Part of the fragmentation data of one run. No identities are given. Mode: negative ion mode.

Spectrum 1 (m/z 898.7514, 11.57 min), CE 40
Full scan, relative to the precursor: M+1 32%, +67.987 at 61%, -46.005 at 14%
	111.910  27%
	239.761  32%
	261.237  27%
	300.972  100%
	301.013  53%
	343.185  31%
	710.763  53%

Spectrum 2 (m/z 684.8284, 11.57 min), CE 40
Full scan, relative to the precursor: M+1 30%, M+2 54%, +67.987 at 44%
	56.326  16%
	62.514  40%
	62.517  25%
	67.472  17%
	79.600  24%
	86.467  18%
	89.527  18%
	251.452  22%
	256.334  18%
	300.965  42%
	301.008  100%

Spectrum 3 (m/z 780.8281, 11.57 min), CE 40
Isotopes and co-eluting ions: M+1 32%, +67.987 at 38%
	300.974  100%
	301.016  44%
	447.237  17%
	532.702  19%
	711.239  47%

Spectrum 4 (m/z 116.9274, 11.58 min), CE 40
	55.341  9%
	62.329  13%
	62.538  26%
	75.206  9%
	99.925  20%
	116.929  100%

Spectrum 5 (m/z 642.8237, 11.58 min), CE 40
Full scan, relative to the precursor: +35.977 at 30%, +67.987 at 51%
	56.855  13%
	62.486  31%
	80.068  14%
	270.548  14%
	300.995  100%
	532.136  14%

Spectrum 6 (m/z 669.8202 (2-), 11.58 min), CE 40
	96.809  23%
	98.429  25%
	106.921  26%
	142.957  27%
	195.622  27%
	277.220  36%
	280.684  25%
	300.973  100%
	301.014  67%
	400.980  26%
	509.085  30%
	711.927  53%

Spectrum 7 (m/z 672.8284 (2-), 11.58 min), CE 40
	111.682  7%
	152.996  16%
	174.955  11%
	185.308  6%
	213.581  25%
	213.607  100%
	218.904  6%
	255.233  22%
	256.237  13%
	300.996  36%
	337.745  8%
	503.839  7%
	1156.587  7%
	1282.467  7%

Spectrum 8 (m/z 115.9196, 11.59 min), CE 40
	86.029  7%
	99.926  22%
	115.920  100%

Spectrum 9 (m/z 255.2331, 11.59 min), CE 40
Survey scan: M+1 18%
	92.995  3%
	119.121  2%
	125.001  3%
	168.935  2%
	170.987  3%
	194.989  2%
	214.995  6%
	223.031  7%
	235.002  3%
	236.915  2%
	255.233  100%

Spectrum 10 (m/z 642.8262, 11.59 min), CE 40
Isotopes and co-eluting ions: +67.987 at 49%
	52.920  33%
	71.060  36%
	101.021  38%
	174.958  40%
	236.211  41%
	300.969  95%
	301.011  100%
	435.792  41%
	462.840  41%

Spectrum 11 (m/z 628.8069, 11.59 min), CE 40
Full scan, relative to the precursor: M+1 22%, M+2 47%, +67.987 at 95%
	56.014  9%
	88.074  10%
	300.995  100%
	328.089  12%
	505.884  13%

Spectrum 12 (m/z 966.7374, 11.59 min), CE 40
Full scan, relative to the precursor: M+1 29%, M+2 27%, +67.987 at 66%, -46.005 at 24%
	221.742  64%
	246.289  32%
	248.951  28%
	300.958  59%
	301.014  100%
	308.232  36%
	320.158  35%

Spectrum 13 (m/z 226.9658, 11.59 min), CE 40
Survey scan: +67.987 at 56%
	86.993  7%
	102.987  15%
	114.987  12%
	130.983  84%
	158.978  100%

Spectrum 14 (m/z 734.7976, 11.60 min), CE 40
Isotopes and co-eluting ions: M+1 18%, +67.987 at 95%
	300.972  100%
	301.012  96%
	305.917  42%
	349.816  39%
	539.341  42%
	657.950  42%
	659.420  45%

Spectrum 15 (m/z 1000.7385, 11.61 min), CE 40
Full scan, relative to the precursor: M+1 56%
	78.958  15%
	152.997  4%
	216.267  20%
	279.233  100%
	300.993  7%
	1000.740  55%

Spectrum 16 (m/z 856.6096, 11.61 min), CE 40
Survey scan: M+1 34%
	78.959  29%
	116.847  22%
	203.879  20%
	236.952  18%
	248.264  18%
	249.895  19%
	279.237  35%
	300.986  100%
	546.118  20%
	668.951  22%

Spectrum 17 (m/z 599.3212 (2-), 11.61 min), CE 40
	152.997  38%
	220.128  24%
	220.148  26%
	220.169  18%
	240.059  12%
	241.014  36%
	283.264  75%
	300.996  44%
	315.050  13%
	372.114  15%
	560.325  12%
	599.320  100%
	658.506  16%
	712.754  12%

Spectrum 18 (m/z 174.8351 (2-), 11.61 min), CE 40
	118.965  22%
	146.960  100%
	160.976  3%

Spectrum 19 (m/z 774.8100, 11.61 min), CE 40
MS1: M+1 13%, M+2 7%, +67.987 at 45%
	94.998  15%
	300.988  100%
	374.317  15%
	653.480  14%
	710.060  25%

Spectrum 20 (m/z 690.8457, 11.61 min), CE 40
	81.888  9%
	214.177  100%
	214.202  29%
	300.999  38%
	304.918  9%
	600.429  10%

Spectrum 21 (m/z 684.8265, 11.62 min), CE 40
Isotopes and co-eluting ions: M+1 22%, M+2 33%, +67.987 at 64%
	174.956  27%
	181.846  25%
	301.006  100%
	304.090  23%

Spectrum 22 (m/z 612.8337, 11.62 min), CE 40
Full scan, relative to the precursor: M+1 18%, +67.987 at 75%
	129.912  15%
	214.255  17%
	252.806  15%
	300.998  100%

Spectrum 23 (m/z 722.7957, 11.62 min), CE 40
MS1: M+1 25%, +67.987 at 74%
	59.088  18%
	109.115  21%
	115.138  16%
	169.967  19%
	300.985  100%
	468.350  18%
	698.252  19%
	711.960  29%

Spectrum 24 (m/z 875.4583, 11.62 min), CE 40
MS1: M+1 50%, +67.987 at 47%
	62.408  18%
	139.463  11%
	160.632  9%
	215.394  100%
	256.934  9%
	273.659  9%
	300.994  31%
	501.024  10%

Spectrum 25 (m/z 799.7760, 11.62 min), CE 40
	127.965  72%
	276.326  64%
	301.003  100%
	429.697  76%
	553.136  67%
	778.891  66%

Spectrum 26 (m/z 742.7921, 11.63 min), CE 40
	78.958  14%
	152.996  5%
	255.233  41%
	279.200  3%
	279.233  100%
	280.239  4%
	281.251  5%
	282.254  5%
	300.980  16%
	480.315  3%
	709.857  5%

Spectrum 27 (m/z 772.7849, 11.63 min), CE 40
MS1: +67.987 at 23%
	221.755  52%
	300.962  54%
	301.006  100%
	345.922  42%
	464.274  44%
	479.518  45%
	569.613  40%
	570.044  57%
	647.915  43%

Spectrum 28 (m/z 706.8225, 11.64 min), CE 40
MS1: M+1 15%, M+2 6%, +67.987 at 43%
	57.916  7%
	146.962  14%
	174.896  7%
	174.958  23%
	213.953  100%
	213.979  25%
	300.980  28%
	304.919  22%
	353.827  6%
	434.875  13%
	466.811  8%
	522.722  7%
	530.244  7%

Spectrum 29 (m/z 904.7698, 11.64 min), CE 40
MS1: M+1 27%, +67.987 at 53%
	128.137  7%
	214.828  100%
	219.882  7%
	300.999  32%

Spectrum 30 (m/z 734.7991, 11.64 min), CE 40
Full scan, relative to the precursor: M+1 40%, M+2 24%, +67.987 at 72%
	104.895  28%
	112.055  30%
	212.803  30%
	221.752  47%
	300.947  53%
	301.004  100%
	665.868  30%

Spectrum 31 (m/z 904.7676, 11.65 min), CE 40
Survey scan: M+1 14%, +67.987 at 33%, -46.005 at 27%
	247.740  19%
	300.981  100%
	369.452  16%
	710.596  36%

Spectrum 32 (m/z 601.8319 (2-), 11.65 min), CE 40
	227.015  16%
	300.981  100%
	319.316  15%
	337.003  17%
	409.571  16%
	448.285  16%
	710.282  29%
	988.501  17%
	1007.365  18%

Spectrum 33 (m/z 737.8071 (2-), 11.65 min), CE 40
	109.373  4%
	128.341  4%
	152.995  29%
	219.711  3%
	277.218  30%
	278.221  20%
	279.233  100%
	280.237  38%
	300.990  31%
	710.074  7%
	827.088  5%

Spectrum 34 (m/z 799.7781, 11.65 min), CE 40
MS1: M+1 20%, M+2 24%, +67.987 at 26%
	116.983  24%
	149.196  22%
	270.249  26%
	300.932  29%
	300.994  100%
	443.859  26%
	590.131  29%

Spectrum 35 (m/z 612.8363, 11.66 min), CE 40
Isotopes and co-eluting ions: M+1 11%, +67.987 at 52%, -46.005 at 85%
	126.050  35%
	300.968  62%
	301.009  100%
	343.835  35%
	462.498  36%
	576.394  42%

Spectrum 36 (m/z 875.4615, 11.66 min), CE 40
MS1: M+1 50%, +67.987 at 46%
	141.912  21%
	269.001  25%
	300.972  100%
	301.015  70%
	327.688  20%
	401.079  25%
	435.038  21%
	567.235  28%
	649.538  25%
	710.143  43%
	710.267  28%
	725.550  23%
	838.604  22%
	871.521  21%

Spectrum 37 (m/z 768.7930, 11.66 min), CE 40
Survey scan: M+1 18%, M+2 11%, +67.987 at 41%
	146.962  53%
	158.060  34%
	174.957  56%
	195.168  34%
	279.238  100%
	301.005  76%
	304.917  43%
	373.423  39%

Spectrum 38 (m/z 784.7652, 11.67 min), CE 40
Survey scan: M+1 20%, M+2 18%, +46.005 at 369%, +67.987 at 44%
	164.871  26%
	300.971  100%
	301.015  76%
	710.985  52%

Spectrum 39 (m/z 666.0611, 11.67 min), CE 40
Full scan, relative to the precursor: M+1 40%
	184.042  15%
	300.961  27%
	301.003  100%
	305.327  17%
	385.655  17%
	538.750  14%
	666.068  29%

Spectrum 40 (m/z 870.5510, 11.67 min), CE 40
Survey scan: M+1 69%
	95.917  20%
	131.175  21%
	300.974  100%
	301.016  62%
	396.317  21%
	605.526  23%
	710.567  39%

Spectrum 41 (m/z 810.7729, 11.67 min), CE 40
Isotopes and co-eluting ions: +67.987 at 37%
	76.881  13%
	148.869  13%
	255.235  14%
	300.963  36%
	301.007  100%
	332.375  13%
	672.635  14%
	711.573  28%

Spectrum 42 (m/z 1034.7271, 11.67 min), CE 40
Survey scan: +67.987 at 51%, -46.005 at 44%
	71.968  16%
	74.026  17%
	96.057  17%
	118.923  18%
	118.933  17%
	221.747  21%
	300.991  100%
	962.158  20%
	1002.771  19%
	1030.128  21%

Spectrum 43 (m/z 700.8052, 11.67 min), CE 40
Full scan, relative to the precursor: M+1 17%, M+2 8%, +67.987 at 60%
	72.981  9%
	103.054  10%
	146.963  39%
	174.956  75%
	300.996  100%
	304.919  34%
	434.874  23%
	491.420  10%
	564.839  24%

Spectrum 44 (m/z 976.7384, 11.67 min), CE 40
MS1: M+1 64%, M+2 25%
	78.958  18%
	79.880  4%
	110.961  4%
	152.996  6%
	159.171  4%
	255.233  47%
	279.233  100%
	300.977  20%
	301.018  10%
	303.956  4%
	310.079  5%
	976.740  68%

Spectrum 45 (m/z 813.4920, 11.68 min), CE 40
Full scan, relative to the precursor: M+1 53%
	117.873  26%
	217.234  33%
	279.236  50%
	300.971  100%
	301.015  76%
	710.905  48%

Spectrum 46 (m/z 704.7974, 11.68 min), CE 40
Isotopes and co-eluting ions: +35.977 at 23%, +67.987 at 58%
	77.924  14%
	159.110  14%
	228.030  15%
	300.992  100%
	425.082  17%

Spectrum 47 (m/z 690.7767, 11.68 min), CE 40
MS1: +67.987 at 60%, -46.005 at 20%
	300.998  100%
	326.194  13%
	496.226  12%
	507.016  14%
	521.093  12%

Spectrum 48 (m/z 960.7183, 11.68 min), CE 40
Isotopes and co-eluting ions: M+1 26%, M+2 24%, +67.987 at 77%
	212.075  34%
	300.971  100%
	301.012  72%
	307.024  34%
	370.926  33%
	373.719  34%
	424.949  33%
	448.908  35%
	491.690  37%
	711.346  69%
	887.681  35%

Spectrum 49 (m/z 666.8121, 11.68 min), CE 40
	79.025  37%
	100.066  40%
	102.068  47%
	221.742  100%
	300.970  68%
	301.012  56%

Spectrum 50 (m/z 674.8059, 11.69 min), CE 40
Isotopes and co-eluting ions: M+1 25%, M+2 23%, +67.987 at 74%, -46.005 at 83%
	52.879  9%
	62.569  31%
	64.474  10%
	83.868  12%
	103.769  11%
	105.492  10%
	205.565  10%
	300.990  100%
	349.614  10%
	582.406  11%

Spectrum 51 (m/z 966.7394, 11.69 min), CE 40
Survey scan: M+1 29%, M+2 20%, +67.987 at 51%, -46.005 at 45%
	119.037  14%
	123.116  14%
	300.964  37%
	301.007  100%
	328.659  13%
	523.646  14%
	711.675  24%

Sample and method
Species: Triticum aestivum
Acquired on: Thermo Q Exactive HF-X Orbitrap
Strain: Zhoumai 22
Material: grain
Method: negative polarity, C18
Extract: 80% methanol
This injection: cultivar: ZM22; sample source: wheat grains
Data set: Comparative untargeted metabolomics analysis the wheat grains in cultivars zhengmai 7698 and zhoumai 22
